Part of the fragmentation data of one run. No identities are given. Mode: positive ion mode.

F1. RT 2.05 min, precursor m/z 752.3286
- 102.053 / 38
- 175.069 / 45
- 199.073 / 58
- 201.125 / 68
- 259.093 / 60
- 276.128 / 38
- 286.103 / 89
- 304.113 / 36
- 328.114 / 71
- 433.155 / 100
- 441.202 / 34
- 484.166 / 47
- 487.221 / 34
- 502.175 / 65
- 520.190 / 40
- 522.190 / 42
- 615.262 / 91
- 633.277 / 37

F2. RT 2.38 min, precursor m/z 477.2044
- 89.041 / 7
- 130.064 / 9
- 144.080 / 66
- 158.080 / 11
- 217.096 / 27
- 243.131 / 7
- 261.123 / 12
- 271.093 / 10
- 281.083 / 20
- 283.104 / 100
- 284.114 / 9
- 289.105 / 25
- 299.089 / 39
- 300.090 / 11
- 315.070 / 7
- 317.100 / 51
- 394.138 / 9
- 435.169 / 7

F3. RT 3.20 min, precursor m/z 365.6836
- 84.044 / 34
- 84.079 / 43
- 110.070 / 57
- 116.072 / 38
- 118.065 / 29
- 120.080 / 100
- 129.101 / 31
- 130.090 / 28
- 136.074 / 58
- 139.088 / 33
- 146.061 / 25
- 151.090 / 24
- 156.079 / 33
- 167.085 / 26
- 181.097 / 49
- 188.069 / 38
- 235.120 / 28
- 244.167 / 30

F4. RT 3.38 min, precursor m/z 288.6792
- 83.060 / 3
- 93.044 / 7
- 95.060 / 8
- 110.071 / 100
- 111.073 / 7
- 116.070 / 21
- 138.066 / 4
- 178.134 / 54
- 179.136 / 6
- 206.129 / 5
- 223.155 / 36
- 224.158 / 3
- 251.151 / 14

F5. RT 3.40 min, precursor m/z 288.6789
- 83.060 / 3
- 93.045 / 5
- 95.060 / 10
- 110.071 / 100
- 111.073 / 9
- 116.070 / 24
- 123.054 / 4
- 138.066 / 6
- 160.053 / 4
- 178.134 / 41
- 179.136 / 10
- 181.109 / 3
- 192.099 / 4
- 206.129 / 7
- 223.155 / 41
- 224.158 / 7
- 233.136 / 3
- 251.150 / 18

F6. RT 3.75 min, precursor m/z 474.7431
- 98.059 / 21
- 120.080 / 54
- 126.054 / 17
- 167.117 / 13
- 183.149 / 40
- 195.112 / 12
- 197.128 / 12
- 211.144 / 17
- 217.133 / 100
- 218.136 / 15
- 245.128 / 46
- 263.139 / 24
- 279.170 / 39
- 342.180 / 16
- 360.189 / 16
- 376.222 / 43
- 376.682 / 14
- 377.223 / 13

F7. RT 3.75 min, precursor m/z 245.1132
- 100.071 / 9
- 103.054 / 13
- 105.066 / 15
- 113.034 / 25
- 120.080 / 100
- 130.065 / 15
- 131.068 / 17
- 144.046 / 9
- 145.075 / 15
- 154.073 / 12
- 170.070 / 17
- 172.087 / 61
- 174.128 / 62
- 198.065 / 59
- 199.069 / 21
- 200.079 / 13
- 216.077 / 12
- 243.087 / 22

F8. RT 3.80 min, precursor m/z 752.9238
- 173.130 / 10
- 215.139 / 100
- 216.142 / 14
- 226.119 / 21
- 229.155 / 15
- 230.113 / 8
- 316.186 / 10
- 340.162 / 34
- 425.250 / 12
- 453.246 / 31
- 537.300 / 10
- 620.337 / 7
- 635.348 / 10
- 636.338 / 9
- 638.350 / 16
- 639.352 / 7
- 653.362 / 18
- 654.366 / 8

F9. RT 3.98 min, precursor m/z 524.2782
- 98.060 / 29
- 120.080 / 26
- 126.055 / 25
- 169.133 / 91
- 197.128 / 50
- 199.109 / 25
- 217.133 / 42
- 229.120 / 21
- 245.131 / 32
- 344.178 / 18
- 366.164 / 21
- 425.208 / 17
- 426.217 / 63
- 426.718 / 18
- 474.743 / 100
- 475.244 / 61
- 480.256 / 38
- 508.244 / 21

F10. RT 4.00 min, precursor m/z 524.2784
- 98.060 / 31
- 120.080 / 26
- 126.055 / 21
- 129.102 / 23
- 169.133 / 90
- 195.111 / 23
- 197.127 / 74
- 199.109 / 19
- 217.134 / 57
- 229.152 / 19
- 245.127 / 38
- 376.682 / 29
- 425.209 / 20
- 426.216 / 55
- 474.743 / 100
- 475.245 / 60
- 480.260 / 30
- 508.246 / 33

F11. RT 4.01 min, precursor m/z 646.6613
- 110.071 / 20
- 120.080 / 36
- 183.149 / 22
- 195.113 / 32
- 226.119 / 39
- 229.154 / 26
- 235.117 / 26
- 266.124 / 38
- 278.150 / 26
- 296.160 / 29
- 323.172 / 26
- 331.161 / 39
- 363.176 / 33
- 395.228 / 22
- 419.719 / 25
- 428.212 / 100
- 429.216 / 26
- 628.297 / 24

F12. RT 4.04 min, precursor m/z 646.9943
- 110.071 / 30
- 120.080 / 39
- 183.148 / 44
- 195.112 / 44
- 212.101 / 28
- 217.083 / 25
- 217.133 / 31
- 226.118 / 41
- 229.154 / 92
- 235.118 / 27
- 266.124 / 51
- 278.149 / 29
- 296.158 / 31
- 323.168 / 29
- 331.161 / 58
- 363.176 / 34
- 428.212 / 100
- 429.217 / 26

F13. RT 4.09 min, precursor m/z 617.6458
- 110.070 / 37
- 120.079 / 40
- 147.076 / 27
- 155.090 / 20
- 183.148 / 19
- 217.130 / 26
- 229.153 / 19
- 235.116 / 23
- 244.128 / 100
- 266.122 / 22
- 278.144 / 26
- 296.159 / 19
- 315.148 / 21
- 341.178 / 95
- 363.174 / 28
- 419.718 / 23
- 477.988 / 19
- 540.002 / 24

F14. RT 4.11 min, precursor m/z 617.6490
- 110.071 / 19
- 120.080 / 49
- 130.049 / 18
- 147.076 / 19
- 155.091 / 18
- 211.143 / 18
- 217.134 / 23
- 229.154 / 22
- 235.120 / 21
- 244.128 / 100
- 245.128 / 26
- 266.124 / 29
- 278.150 / 29
- 296.159 / 26
- 341.180 / 75
- 363.177 / 28
- 395.226 / 22
- 540.007 / 22

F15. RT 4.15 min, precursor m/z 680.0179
- 120.080 / 56
- 167.116 / 57
- 183.149 / 50
- 213.123 / 75
- 215.136 / 65
- 226.119 / 69
- 229.156 / 88
- 230.114 / 70
- 244.131 / 51
- 244.167 / 54
- 266.126 / 61
- 323.171 / 87
- 360.193 / 70
- 363.182 / 53
- 409.244 / 53
- 526.266 / 51
- 527.281 / 100
- 677.328 / 80

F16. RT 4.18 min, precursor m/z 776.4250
- 169.133 / 7
- 197.128 / 19
- 230.113 / 22
- 245.114 / 100
- 246.116 / 12
- 296.197 / 15
- 331.161 / 14
- 342.183 / 13
- 355.160 / 8
- 395.265 / 9
- 397.244 / 6
- 455.265 / 14
- 583.324 / 24
- 584.325 / 13
- 626.351 / 6
- 707.407 / 11
- 725.417 / 13
- 726.422 / 6

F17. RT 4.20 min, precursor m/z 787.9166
- 119.081 / 28
- 120.080 / 19
- 148.058 / 19
- 173.131 / 16
- 197.129 / 27
- 211.145 / 18
- 213.086 / 24
- 213.121 / 50
- 215.138 / 19
- 227.100 / 16
- 229.156 / 36
- 230.113 / 100
- 231.117 / 25
- 244.129 / 21
- 245.116 / 73
- 296.193 / 23
- 331.161 / 30
- 473.277 / 21

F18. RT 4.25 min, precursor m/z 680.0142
- 110.069 / 73
- 118.083 / 68
- 120.080 / 98
- 155.086 / 60
- 159.111 / 50
- 205.116 / 91
- 211.143 / 59
- 212.116 / 80
- 229.153 / 98
- 244.129 / 80
- 249.094 / 53
- 266.126 / 87
- 296.165 / 60
- 323.170 / 90
- 326.210 / 66
- 420.217 / 53
- 527.278 / 100
- 607.827 / 52

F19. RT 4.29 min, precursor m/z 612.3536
- 120.081 / 34
- 169.133 / 40
- 171.150 / 100
- 197.129 / 51
- 199.107 / 26
- 199.143 / 90
- 217.132 / 26
- 227.103 / 34
- 229.119 / 37
- 245.116 / 97
- 296.196 / 37
- 342.181 / 41
- 344.183 / 60
- 427.271 / 28
- 455.264 / 59
- 472.296 / 27
- 583.324 / 87
- 584.329 / 36

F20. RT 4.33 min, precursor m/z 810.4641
- 120.081 / 4
- 183.150 / 4
- 195.112 / 8
- 197.128 / 7
- 200.139 / 4
- 215.141 / 4
- 229.120 / 5
- 229.153 / 5
- 230.115 / 5
- 244.133 / 4
- 263.138 / 44
- 264.143 / 7
- 308.195 / 6
- 360.192 / 100
- 361.194 / 21
- 455.267 / 4
- 638.347 / 8
- 639.352 / 4

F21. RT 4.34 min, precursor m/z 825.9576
- 169.134 / 16
- 197.128 / 22
- 199.108 / 21
- 227.103 / 40
- 229.116 / 18
- 230.114 / 25
- 247.127 / 15
- 296.196 / 31
- 331.161 / 17
- 344.181 / 100
- 345.184 / 14
- 395.265 / 14
- 455.266 / 13
- 583.322 / 55
- 584.323 / 14
- 626.351 / 16
- 707.404 / 17
- 725.416 / 31

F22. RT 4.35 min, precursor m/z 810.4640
- 126.054 / 4
- 169.134 / 4
- 195.112 / 7
- 197.128 / 10
- 200.139 / 6
- 228.136 / 4
- 263.139 / 47
- 264.143 / 7
- 308.194 / 5
- 325.186 / 3
- 360.192 / 100
- 361.194 / 26
- 362.194 / 5
- 460.264 / 3
- 537.308 / 4
- 638.348 / 6

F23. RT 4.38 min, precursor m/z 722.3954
- 84.078 / 28
- 116.069 / 34
- 169.132 / 32
- 183.148 / 31
- 197.127 / 63
- 199.108 / 68
- 227.101 / 60
- 229.153 / 48
- 231.097 / 29
- 245.118 / 28
- 280.167 / 28
- 296.193 / 28
- 298.177 / 100
- 299.179 / 33
- 302.139 / 36
- 344.182 / 57
- 397.243 / 71
- 496.318 / 29

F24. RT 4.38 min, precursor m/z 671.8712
- 136.076 / 18
- 169.134 / 81
- 170.137 / 26
- 183.149 / 18
- 197.129 / 100
- 198.131 / 19
- 217.135 / 27
- 227.098 / 18
- 229.154 / 16
- 263.139 / 19
- 296.195 / 75
- 297.198 / 16
- 326.164 / 16
- 344.180 / 31
- 376.218 / 24
- 473.275 / 74
- 474.278 / 35
- 474.740 / 22

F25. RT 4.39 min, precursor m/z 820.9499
- 129.107 / 12
- 183.149 / 13
- 197.126 / 12
- 200.140 / 46
- 228.134 / 11
- 229.154 / 20
- 230.115 / 13
- 244.128 / 11
- 263.138 / 32
- 326.206 / 19
- 337.227 / 17
- 344.185 / 11
- 360.192 / 100
- 361.191 / 24
- 365.219 / 15
- 707.390 / 52
- 707.891 / 38
- 708.389 / 14

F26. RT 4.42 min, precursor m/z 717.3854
- 169.133 / 38
- 197.128 / 17
- 245.114 / 100
- 246.116 / 16
- 292.128 / 15
- 296.196 / 14
- 310.140 / 27
- 342.181 / 22
- 381.212 / 37
- 382.214 / 13
- 409.207 / 62
- 410.209 / 17
- 455.263 / 19
- 480.279 / 18
- 508.274 / 44
- 555.324 / 12
- 583.321 / 48
- 584.325 / 17

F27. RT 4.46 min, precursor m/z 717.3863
- 148.059 / 12
- 169.133 / 36
- 183.148 / 10
- 200.139 / 32
- 217.133 / 12
- 229.152 / 12
- 245.113 / 100
- 246.119 / 20
- 310.138 / 30
- 342.183 / 11
- 358.212 / 10
- 381.212 / 16
- 409.208 / 40
- 410.208 / 10
- 455.261 / 17
- 508.275 / 23
- 583.321 / 27
- 584.326 / 17

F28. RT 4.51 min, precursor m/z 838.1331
- 120.081 / 9
- 173.129 / 12
- 197.128 / 15
- 245.113 / 100
- 246.116 / 29
- 296.197 / 10
- 340.159 / 15
- 342.180 / 22
- 427.271 / 11
- 453.247 / 17
- 455.267 / 20
- 456.267 / 11
- 472.291 / 9
- 583.323 / 31
- 584.323 / 19
- 638.351 / 11
- 653.361 / 18
- 827.427 / 15

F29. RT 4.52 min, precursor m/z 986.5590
- 217.135 / 6
- 229.152 / 8
- 242.147 / 5
- 245.113 / 100
- 246.116 / 12
- 344.184 / 5
- 355.163 / 10
- 455.262 / 7
- 456.266 / 5
- 537.304 / 4
- 555.322 / 6
- 583.323 / 24
- 584.322 / 5
- 622.374 / 4
- 638.353 / 5
- 827.428 / 18
- 828.428 / 10
- 933.539 / 5

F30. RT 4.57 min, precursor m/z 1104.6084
- 200.140 / 59
- 227.102 / 37
- 228.135 / 26
- 308.197 / 24
- 325.187 / 17
- 344.182 / 100
- 345.186 / 16
- 472.237 / 17
- 819.454 / 27
- 926.492 / 30
- 927.495 / 19
- 932.515 / 18
- 948.486 / 29
- 990.548 / 67
- 991.046 / 65
- 991.543 / 63
- 992.545 / 14
- 1104.608 / 21

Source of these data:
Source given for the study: environmental samples
Instrument: maXis
Preparation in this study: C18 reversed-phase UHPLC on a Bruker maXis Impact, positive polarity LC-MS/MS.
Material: bacterial isolate
Setting: cave
Dataset: Cave Bacteria Metabolic Profiling
Keywords: Cave Bacteria
